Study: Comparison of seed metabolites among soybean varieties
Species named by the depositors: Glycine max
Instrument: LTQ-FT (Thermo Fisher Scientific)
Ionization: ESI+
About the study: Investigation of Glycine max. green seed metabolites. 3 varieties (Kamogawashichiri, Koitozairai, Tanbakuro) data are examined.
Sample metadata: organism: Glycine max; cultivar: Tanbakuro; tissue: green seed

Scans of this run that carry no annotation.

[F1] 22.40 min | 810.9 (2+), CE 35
# ++++, >70%
680.1; 736.5; 737.1
# +++, 30-70%
1164.6
# ++, 10-30%
666.1; 681.1; 723.1; 788.1; 793.6; 1165.6

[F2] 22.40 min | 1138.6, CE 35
# ++++, >70%
1081.7
# +++, 30-70%
1082.7; 1121.6
# ++, 10-30%
439.3; 457.3; 615.3; 1122.6
# +, <10%
421.4; 616.4; 974.9

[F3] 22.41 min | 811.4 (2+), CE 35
# ++++, >70%
680.1; 736.4; 737.1
# +++, 30-70%
788.2; 1164.6
# ++, 10-30%
666.2; 722.7; 1065.5; 1165.6; 1221.6

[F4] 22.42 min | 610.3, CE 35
# ++++, >70%
397.3; 448.3
# ++, 10-30%
195.1; 365.3; 368.3; 398.3; 436.2; 449.3; 577.3
# +, <10%
578.4

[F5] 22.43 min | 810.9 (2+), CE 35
# ++++, >70%
736.6
# +++, 30-70%
680.1
# ++, 10-30%
666.1; 681.1; 722.6; 737.6; 788.2; 1164.6; 1165.5
# +, <10%
793.6

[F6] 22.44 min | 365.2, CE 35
# ++++, >70%
329.0
# +++, 30-70%
319.2
# ++, 10-30%
301.1; 347.1
# +, <10%
257.3; 283.3; 302.2; 311.2; 320.3; 330.1

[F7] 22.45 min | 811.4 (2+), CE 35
# ++++, >70%
736.6
# +++, 30-70%
680.0
# ++, 10-30%
666.5; 681.0; 737.5; 788.1; 1164.6; 1165.6
# +, <10%
723.0; 793.2

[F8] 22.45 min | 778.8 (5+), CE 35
# ++++, >70%
949.2
# +++, 30-70%
948.6
# ++, 10-30%
931.1; 945.4; 950.1; 955.9
# +, <10%
760.8; 932.2; 941.7; 956.6

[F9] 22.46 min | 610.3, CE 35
# ++++, >70%
397.3; 448.3
# ++, 10-30%
195.1; 365.2; 368.3; 398.3; 436.2; 449.3; 577.3
# +, <10%
396.5

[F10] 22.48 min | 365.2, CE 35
# ++++, >70%
329.1
# +++, 30-70%
301.1; 319.2
# ++, 10-30%
347.1
# +, <10%
239.3; 257.2; 283.3; 302.2; 320.3; 330.1

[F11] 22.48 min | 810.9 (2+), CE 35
# ++++, >70%
736.6
# +++, 30-70%
680.1
# ++, 10-30%
665.8; 681.0; 722.6; 737.6; 787.9; 788.6; 1065.5; 1164.6

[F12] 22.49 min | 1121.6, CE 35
# ++++, >70%
1065.7
# +++, 30-70%
457.3; 615.3
# ++, 10-30%
439.4; 597.4; 975.2; 994.6; 1102.3; 1105.8
# +, <10%
421.5

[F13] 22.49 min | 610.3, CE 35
# ++++, >70%
397.3; 448.3
# ++, 10-30%
195.2; 365.2; 396.5; 398.3; 436.3; 449.3; 577.4
# +, <10%
368.2

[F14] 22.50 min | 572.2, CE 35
# ++++, >70%
541.7
# +++, 30-70%
243.0
# ++, 10-30%
207.1; 225.0; 368.7; 387.0; 506.1; 542.6; 561.7
# +, <10%
368.1

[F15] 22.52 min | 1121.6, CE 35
# ++++, >70%
1065.7
# +++, 30-70%
457.3; 615.3; 975.2
# ++, 10-30%
421.4; 439.5; 1102.5; 1105.8
# +, <10%
794.7; 994.5

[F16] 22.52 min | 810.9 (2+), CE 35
# ++++, >70%
736.6
# +++, 30-70%
679.9; 680.5
# ++, 10-30%
666.6; 722.6; 737.6; 788.7; 1164.6; 1165.6
# +, <10%
1221.6

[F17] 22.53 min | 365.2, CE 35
# ++++, >70%
329.0
# +++, 30-70%
301.1; 319.2
# ++, 10-30%
347.1
# +, <10%
257.1; 283.3; 302.2; 320.3; 330.1; 348.3

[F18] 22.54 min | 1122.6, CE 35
# ++++, >70%
1065.7
# +++, 30-70%
1066.7
# ++, 10-30%
439.4; 457.3; 615.2; 975.2; 1105.7; 1106.7
# +, <10%
458.4; 994.7

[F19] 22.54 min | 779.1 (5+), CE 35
# ++++, >70%
948.7; 949.5
# +++, 30-70%
955.8
# ++, 10-30%
759.4; 931.3; 937.1; 956.5
# +, <10%
905.3; 933.1; 945.3

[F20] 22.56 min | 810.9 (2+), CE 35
# ++++, >70%
680.1; 736.4; 737.0
# ++, 10-30%
665.9; 681.0; 722.3; 723.2; 788.2; 1164.6; 1165.6

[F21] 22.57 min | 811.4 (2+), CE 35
# ++++, >70%
736.7
# +++, 30-70%
680.1
# ++, 10-30%
666.1; 681.0; 722.9; 737.6; 788.6; 1164.6; 1165.5
# +, <10%
787.8

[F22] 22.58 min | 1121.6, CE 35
# ++++, >70%
1065.8
# ++, 10-30%
1102.6; 1105.7
# +, <10%
457.2; 615.2; 666.3; 994.7; 1037.7; 1095.8; 1103.6

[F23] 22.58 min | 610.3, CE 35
# ++++, >70%
397.2; 448.3
# ++, 10-30%
195.2; 365.3; 368.3; 398.3; 436.3; 449.3; 577.3
# +, <10%
578.4

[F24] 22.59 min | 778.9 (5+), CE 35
# ++++, >70%
949.3
# +++, 30-70%
948.6
# ++, 10-30%
931.0; 946.3; 955.7; 956.5
# +, <10%
759.1; 761.0; 942.1; 944.6

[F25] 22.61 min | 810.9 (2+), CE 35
# ++++, >70%
736.7
# +++, 30-70%
680.0
# ++, 10-30%
666.1; 722.6; 737.7; 1164.6; 1165.7
# +, <10%
681.1; 787.9; 788.7

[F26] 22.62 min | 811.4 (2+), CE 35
# ++++, >70%
736.6
# +++, 30-70%
680.1
# ++, 10-30%
666.1; 722.7; 737.6; 788.1; 1164.6
# +, <10%
681.1; 1165.6; 1221.6

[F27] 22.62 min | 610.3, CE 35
# ++++, >70%
397.3; 448.3
# ++, 10-30%
195.2; 365.2; 396.6; 398.3; 436.3; 449.4; 577.4
# +, <10%
578.4

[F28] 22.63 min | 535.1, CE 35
# ++++, >70%
287.1
# ++, 10-30%
288.2
# +, <10%
285.3; 329.2; 517.0

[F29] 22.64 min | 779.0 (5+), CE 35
# ++++, >70%
949.0
# +++, 30-70%
956.0
# +, <10%
761.1; 906.2; 931.3; 932.2; 933.4; 945.4; 946.2; 950.1

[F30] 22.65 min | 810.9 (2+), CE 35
# ++++, >70%
680.0; 736.3; 737.1
# ++, 10-30%
665.9; 666.7; 681.0; 723.0; 788.1; 1164.6; 1165.6

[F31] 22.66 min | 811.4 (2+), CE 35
# ++++, >70%
736.7
# +++, 30-70%
679.8
# ++, 10-30%
666.7; 680.6; 722.7; 737.6; 788.3; 1164.6; 1165.6
# +, <10%
665.8

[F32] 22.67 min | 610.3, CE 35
# ++++, >70%
397.2; 448.2
# ++, 10-30%
195.2; 365.2; 398.3; 436.2; 449.2; 577.3
# +, <10%
236.3; 368.2

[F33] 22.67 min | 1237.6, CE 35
# ++++, >70%
599.1
# +++, 30-70%
423.3; 581.4; 1090.9; 1091.5
# ++, 10-30%
405.6; 440.7; 441.5; 617.1; 635.1

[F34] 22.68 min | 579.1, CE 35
# ++++, >70%
560.7
# +++, 30-70%
367.3
# ++, 10-30%
177.0; 255.4; 425.3; 547.2; 548.5; 549.5; 561.8; 562.6

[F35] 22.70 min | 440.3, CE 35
# ++++, >70%
295.0
# +++, 30-70%
259.0
# ++, 10-30%
163.0; 241.0; 243.3; 277.0
# +, <10%
145.1; 217.1; 273.2; 404.8

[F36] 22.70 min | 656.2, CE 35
# ++++, >70%
207.1; 620.9
# ++, 10-30%
415.0; 441.0
# +, <10%
331.3; 397.3; 579.2; 608.4; 620.3; 638.4

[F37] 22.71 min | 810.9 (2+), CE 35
# ++++, >70%
736.6
# +++, 30-70%
679.8
# ++, 10-30%
680.6; 722.6; 737.6; 1164.5; 1165.6
# +, <10%
666.6; 788.6; 1221.6

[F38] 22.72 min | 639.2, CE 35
# ++++, >70%
207.2
# +++, 30-70%
607.5; 620.9
# ++, 10-30%
415.2; 427.6; 619.4
# +, <10%
206.2; 423.2; 551.2; 608.4

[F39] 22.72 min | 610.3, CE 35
# ++++, >70%
397.3; 448.2
# ++, 10-30%
195.2; 365.3; 398.3; 436.3; 449.3; 577.4
# +, <10%
396.4; 578.3

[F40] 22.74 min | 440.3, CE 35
# ++++, >70%
295.0
# +++, 30-70%
259.0
# ++, 10-30%
163.0; 241.0; 273.0; 276.9
# +, <10%
145.1; 216.9; 243.2; 404.8

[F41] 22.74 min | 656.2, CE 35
# ++++, >70%
207.1; 621.0
# ++, 10-30%
415.1; 441.2
# +, <10%
397.1; 432.6; 443.5; 620.0; 637.4; 638.4

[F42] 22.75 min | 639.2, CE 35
# ++++, >70%
207.2
# +++, 30-70%
621.1
# ++, 10-30%
397.2; 415.1; 607.5; 620.2
# +, <10%
181.3; 206.0; 423.2; 611.3

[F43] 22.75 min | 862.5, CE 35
# ++++, >70%
440.0; 776.0
# +++, 30-70%
776.7
# ++, 10-30%
259.1; 294.9
# +, <10%
660.7; 750.4; 770.7; 778.6; 781.2

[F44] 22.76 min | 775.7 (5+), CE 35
# ++++, >70%
945.2
# ++, 10-30%
936.8; 937.5; 941.6; 944.4; 952.2
# +, <10%
926.9; 927.7; 930.3; 951.6

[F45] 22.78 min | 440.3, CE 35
# ++++, >70%
294.9
# +++, 30-70%
259.0
# ++, 10-30%
163.0; 216.9; 243.2; 276.9
# +, <10%
145.1; 225.2; 241.2; 273.1

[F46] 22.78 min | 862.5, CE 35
# ++++, >70%
776.1
# +++, 30-70%
440.2
# ++, 10-30%
295.0; 770.8; 776.9
# +, <10%
259.0; 422.5; 777.7; 778.4; 839.3

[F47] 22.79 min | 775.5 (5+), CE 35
# ++++, >70%
945.3
# ++, 10-30%
927.4; 937.2; 944.5; 952.2
# +, <10%
750.0; 936.5; 937.9; 941.2; 942.3

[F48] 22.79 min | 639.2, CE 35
# ++++, >70%
207.1
# ++, 10-30%
181.1; 206.4; 415.1; 607.2; 620.9
# +, <10%
397.0; 441.0; 608.4; 622.3

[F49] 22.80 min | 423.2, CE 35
# ++++, >70%
295.0
# +++, 30-70%
258.9; 404.3
# ++, 10-30%
243.3; 390.4; 405.0
# +, <10%
163.1; 225.1; 341.2; 354.1

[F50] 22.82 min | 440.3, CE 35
# ++++, >70%
295.0
# +++, 30-70%
259.0
# ++, 10-30%
163.0; 241.0; 243.2; 273.0; 276.9
# +, <10%
145.1; 217.1; 255.1

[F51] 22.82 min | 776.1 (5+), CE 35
# ++++, >70%
945.2
# +++, 30-70%
937.2
# ++, 10-30%
944.4; 952.3
# +, <10%
750.0; 927.5; 936.4; 940.9; 941.6; 951.6

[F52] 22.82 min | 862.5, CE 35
# ++++, >70%
776.2
# +++, 30-70%
440.1
# ++, 10-30%
295.2; 776.8
# +, <10%
259.0; 422.6; 571.8; 777.5; 778.2; 787.0

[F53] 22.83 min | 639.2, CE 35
# ++++, >70%
207.2
# +++, 30-70%
621.1
# ++, 10-30%
181.1; 415.1; 426.8; 607.3
# +, <10%
396.4; 427.4; 441.1; 620.5

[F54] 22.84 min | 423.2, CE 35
# ++++, >70%
295.1; 404.5
# +++, 30-70%
163.0; 243.2; 259.2; 390.9
# ++, 10-30%
203.2; 217.0; 405.3; 413.2

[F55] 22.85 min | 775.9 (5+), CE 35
# ++++, >70%
944.7; 945.4
# +++, 30-70%
937.3
# ++, 10-30%
927.1; 936.5; 941.6; 951.7; 952.3
# +, <10%
750.0; 938.2

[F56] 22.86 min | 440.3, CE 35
# ++++, >70%
295.0
# +++, 30-70%
259.1
# ++, 10-30%
163.0; 241.0; 243.1; 276.9
# +, <10%
217.0; 225.1; 258.5; 273.0

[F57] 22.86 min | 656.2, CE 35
# ++++, >70%
207.1; 620.9
# +++, 30-70%
415.1
# ++, 10-30%
441.0
# +, <10%
397.2; 414.4; 432.7; 620.0; 624.1; 638.6

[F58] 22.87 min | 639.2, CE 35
# ++++, >70%
207.2
# +++, 30-70%
415.1; 620.9
# ++, 10-30%
607.3; 608.3; 621.5
# +, <10%
181.1; 339.2; 386.3; 448.4

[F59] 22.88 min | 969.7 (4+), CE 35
# ++++, >70%
1201.2; 1202.0
# +++, 30-70%
922.9; 923.8; 946.7; 1192.0
# ++, 10-30%
918.4; 938.3; 951.8; 1193.0

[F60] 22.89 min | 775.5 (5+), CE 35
# ++++, >70%
945.3
# +++, 30-70%
937.0; 944.6; 952.2
# ++, 10-30%
927.0; 941.5; 946.1; 951.6
# +, <10%
938.2; 940.8

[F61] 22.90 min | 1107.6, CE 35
# ++++, >70%
439.4; 615.3
# +++, 30-70%
421.4; 597.4
# ++, 10-30%
457.3; 571.3; 579.3; 729.4; 765.1; 945.1

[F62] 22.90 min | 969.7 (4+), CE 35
# ++++, >70%
923.2; 1201.3
# +++, 30-70%
1191.9; 1202.3; 1259.4
# ++, 10-30%
918.6; 940.3; 946.7; 1192.8; 1250.3

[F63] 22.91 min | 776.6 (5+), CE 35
# ++++, >70%
945.2
# ++, 10-30%
936.8; 937.7; 944.4; 951.8; 952.5
# +, <10%
749.8; 927.1; 941.1; 941.8

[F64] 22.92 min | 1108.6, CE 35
# ++++, >70%
615.2
# +++, 30-70%
421.3; 439.3; 597.4
# ++, 10-30%
457.3; 579.3; 616.4; 764.8; 945.2; 969.8

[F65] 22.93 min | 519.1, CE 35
# ++++, >70%
271.1
# ++, 10-30%
272.1
# +, <10%
433.0

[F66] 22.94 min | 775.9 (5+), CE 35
# ++++, >70%
945.2
# +++, 30-70%
937.0; 944.6
# ++, 10-30%
927.1; 941.8; 951.8; 952.5
# +, <10%
749.9; 940.2; 945.9

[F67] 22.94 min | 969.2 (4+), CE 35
# ++++, >70%
923.6; 1201.1; 1202.0
# +++, 30-70%
918.6; 922.9; 1191.7; 1259.3
# ++, 10-30%
916.2; 1187.1; 1192.6

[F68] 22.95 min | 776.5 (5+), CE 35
# ++++, >70%
945.2
# +++, 30-70%
937.2
# ++, 10-30%
944.4; 952.0
# +, <10%
750.7; 927.4; 936.5; 940.4; 941.5; 953.0

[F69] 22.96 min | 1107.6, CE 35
# ++++, >70%
615.4
# +++, 30-70%
421.4; 439.4; 457.2
# ++, 10-30%
553.1; 579.5; 597.4; 747.3; 945.1; 955.4

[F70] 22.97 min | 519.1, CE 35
# ++++, >70%
271.1
# ++, 10-30%
272.1
# +, <10%
433.0; 434.1

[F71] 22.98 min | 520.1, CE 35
# ++++, >70%
271.1
# ++, 10-30%
272.1
# +, <10%
273.2; 433.0; 434.0

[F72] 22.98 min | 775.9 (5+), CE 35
# ++++, >70%
945.5
# +++, 30-70%
944.7
# ++, 10-30%
936.8; 937.4; 941.8; 951.7; 952.5
# +, <10%
894.4; 927.3; 938.2

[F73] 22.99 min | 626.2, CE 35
# ++++, >70%
590.9; 607.4
# +++, 30-70%
413.3; 608.4
# ++, 10-30%
177.1; 397.3; 411.1; 414.2; 415.1; 593.5

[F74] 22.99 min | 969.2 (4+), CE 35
# ++++, >70%
1201.4
# +++, 30-70%
922.7; 923.5; 944.7; 1191.9; 1202.1
# ++, 10-30%
950.6; 1139.1; 1192.8; 1259.2

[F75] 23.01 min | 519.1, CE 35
# ++++, >70%
271.1
# ++, 10-30%
272.1
# +, <10%
433.1

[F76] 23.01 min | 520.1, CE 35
# ++++, >70%
271.1
# ++, 10-30%
272.2
# +, <10%
273.2; 433.1; 434.2

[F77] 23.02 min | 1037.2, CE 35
# ++++, >70%
519.1
# +, <10%
366.6; 696.4; 722.0; 740.8; 935.3; 959.5; 966.7; 969.9; 1019.0

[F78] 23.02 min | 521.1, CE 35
# ++++, >70%
271.1
# ++, 10-30%
272.1
# +, <10%
273.2; 433.0; 434.0

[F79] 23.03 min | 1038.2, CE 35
# ++++, >70%
519.1
# +, <10%
433.0; 520.5; 565.3; 949.8; 975.5

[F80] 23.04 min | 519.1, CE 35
# ++++, >70%
271.2
# ++, 10-30%
272.1
# +, <10%
433.1

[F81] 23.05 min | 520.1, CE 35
# ++++, >70%
271.1
# ++, 10-30%
272.2
# +, <10%
273.2; 433.1; 434.2

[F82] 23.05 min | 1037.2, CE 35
# ++++, >70%
519.1
# ++, 10-30%
964.2
# +, <10%
323.2; 433.0; 461.4; 740.5; 749.1; 929.6; 949.0; 966.4

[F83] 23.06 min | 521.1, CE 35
# ++++, >70%
271.2
# ++, 10-30%
272.2
# +, <10%
273.2; 433.1; 434.1

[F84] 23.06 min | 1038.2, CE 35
# ++++, >70%
519.2
# +, <10%
511.1; 520.2; 966.5; 1018.5

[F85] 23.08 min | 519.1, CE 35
# ++++, >70%
271.1
# ++, 10-30%
272.1
# +, <10%
433.0; 434.1

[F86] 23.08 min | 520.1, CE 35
# ++++, >70%
271.1
# ++, 10-30%
272.1
# +, <10%
273.2; 433.0

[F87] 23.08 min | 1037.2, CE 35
# ++++, >70%
519.1
# +, <10%
465.2; 525.2; 573.1; 799.2; 811.3; 1010.2; 1011.0; 1019.2; 1020.7

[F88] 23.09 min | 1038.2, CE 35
# ++++, >70%
519.2
# +, <10%
520.3; 955.2; 1020.1

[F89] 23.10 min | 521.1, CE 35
# ++++, >70%
271.1
# ++, 10-30%
272.1
# +, <10%
273.2; 433.1; 434.0

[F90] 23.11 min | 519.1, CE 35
# ++++, >70%
271.1
# ++, 10-30%
272.1
# +, <10%
433.0

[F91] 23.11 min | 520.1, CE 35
# ++++, >70%
271.1
# ++, 10-30%
272.1
# +, <10%
273.1; 433.1; 434.1

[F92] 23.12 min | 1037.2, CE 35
# ++++, >70%
519.1
# ++, 10-30%
799.4
# +, <10%
435.2; 517.1; 638.9; 776.6; 823.4; 934.9; 946.6; 970.4

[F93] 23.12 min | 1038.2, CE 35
# ++++, >70%
519.1
# +, <10%
433.2; 520.2; 593.9; 607.7; 800.7; 934.1; 966.5; 974.2; 1020.6

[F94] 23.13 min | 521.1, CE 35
# ++++, >70%
271.1
# ++, 10-30%
272.1
# +, <10%
273.1; 433.1; 434.1

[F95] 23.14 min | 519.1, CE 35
# ++++, >70%
271.1
# ++, 10-30%
272.2
# +, <10%
433.0

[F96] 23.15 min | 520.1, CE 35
# ++++, >70%
271.2
# ++, 10-30%
272.1
# +, <10%
273.2; 433.1; 434.1

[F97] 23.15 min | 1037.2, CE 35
# ++++, >70%
519.0
# ++, 10-30%
799.1
# +, <10%
664.6; 701.3; 856.2; 867.2; 903.9; 920.8; 923.7; 931.9

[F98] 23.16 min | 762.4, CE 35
# ++++, >70%
321.1; 357.0
# +++, 30-70%
275.3; 303.2; 339.2
# ++, 10-30%
285.1; 338.6; 501.2; 518.9; 583.1

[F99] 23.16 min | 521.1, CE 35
# ++++, >70%
271.2
# ++, 10-30%
272.2
# +, <10%
273.2; 433.0; 434.2

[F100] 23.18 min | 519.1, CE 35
# ++++, >70%
271.1
# ++, 10-30%
272.1
# +, <10%
433.1

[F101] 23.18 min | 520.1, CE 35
# ++++, >70%
271.1
# ++, 10-30%
272.2
# +, <10%
273.3; 433.0; 434.0

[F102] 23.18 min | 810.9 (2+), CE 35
# ++++, >70%
736.6
# +++, 30-70%
680.2
# ++, 10-30%
666.1; 722.7; 737.5; 788.2; 1164.6; 1165.6
# +, <10%
681.2; 1221.6

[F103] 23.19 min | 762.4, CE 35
# ++++, >70%
275.2; 338.9
# +++, 30-70%
303.2; 321.1; 356.6; 357.4; 501.3; 622.2; 742.9
# ++, 10-30%
707.2

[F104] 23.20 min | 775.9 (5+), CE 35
# ++++, >70%
945.2
# +++, 30-70%
937.0
# ++, 10-30%
944.4; 951.8
# +, <10%
927.1; 930.1; 938.0; 940.6; 942.4; 952.5

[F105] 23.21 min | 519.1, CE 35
# ++++, >70%
271.1
# ++, 10-30%
272.1
# +, <10%
433.1

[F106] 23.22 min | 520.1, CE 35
# ++++, >70%
271.1
# ++, 10-30%
272.2
# +, <10%
273.2; 433.0

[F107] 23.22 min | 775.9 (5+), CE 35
# ++++, >70%
944.8
# +++, 30-70%
936.9; 945.6
# ++, 10-30%
927.3; 937.8; 942.2; 951.7; 952.4
# +, <10%
930.2; 941.2

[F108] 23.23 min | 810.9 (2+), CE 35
# ++++, >70%
736.7
# +++, 30-70%
679.9; 680.6
# ++, 10-30%
666.1; 722.6; 737.7; 788.2; 1164.6; 1165.6
# +, <10%
1065.6

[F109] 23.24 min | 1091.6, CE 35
# ++++, >70%
945.3
# +++, 30-70%
439.4; 597.3; 615.3
# ++, 10-30%
421.4; 457.5; 553.3; 571.4; 579.6; 1030.6

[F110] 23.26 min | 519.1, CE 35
# ++++, >70%
271.1
# ++, 10-30%
272.2
# +, <10%
433.0

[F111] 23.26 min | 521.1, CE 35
# ++++, >70%
271.1; 273.2
# ++, 10-30%
272.2
# +, <10%
274.1; 315.1; 339.2; 381.2; 433.0; 485.1; 503.1

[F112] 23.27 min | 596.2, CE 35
# ++++, >70%
560.9
# ++, 10-30%
177.2; 367.1; 385.1; 411.0; 578.5
# +, <10%
195.1; 402.6; 519.1; 577.6

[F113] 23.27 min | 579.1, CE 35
# ++++, >70%
177.1; 273.3; 367.4; 560.7
# +++, 30-70%
315.4; 520.6; 543.1; 556.8; 561.4; 569.7

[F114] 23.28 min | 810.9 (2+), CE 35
# ++++, >70%
736.6
# +++, 30-70%
679.8; 680.6
# ++, 10-30%
665.8; 722.6; 737.5; 1164.5; 1165.5
# +, <10%
666.7; 727.9

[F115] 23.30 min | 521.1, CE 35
# ++++, >70%
273.2
# +++, 30-70%
271.2
# ++, 10-30%
272.2
# +, <10%
274.2; 297.1; 315.2; 339.1; 381.2; 485.1; 503.0

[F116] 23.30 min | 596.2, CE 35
# ++++, >70%
561.0
# +++, 30-70%
385.0
# ++, 10-30%
177.2; 367.1; 411.2; 560.2; 578.5
# +, <10%
393.1; 410.5; 577.2

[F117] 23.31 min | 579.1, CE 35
# ++++, >70%
177.3; 367.3; 550.3; 569.6
# +++, 30-70%
560.9
# ++, 10-30%
273.3; 384.9; 525.0; 548.4; 549.4

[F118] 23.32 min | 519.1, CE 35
# ++++, >70%
271.1
# ++, 10-30%
272.2
# +, <10%
433.1; 434.1
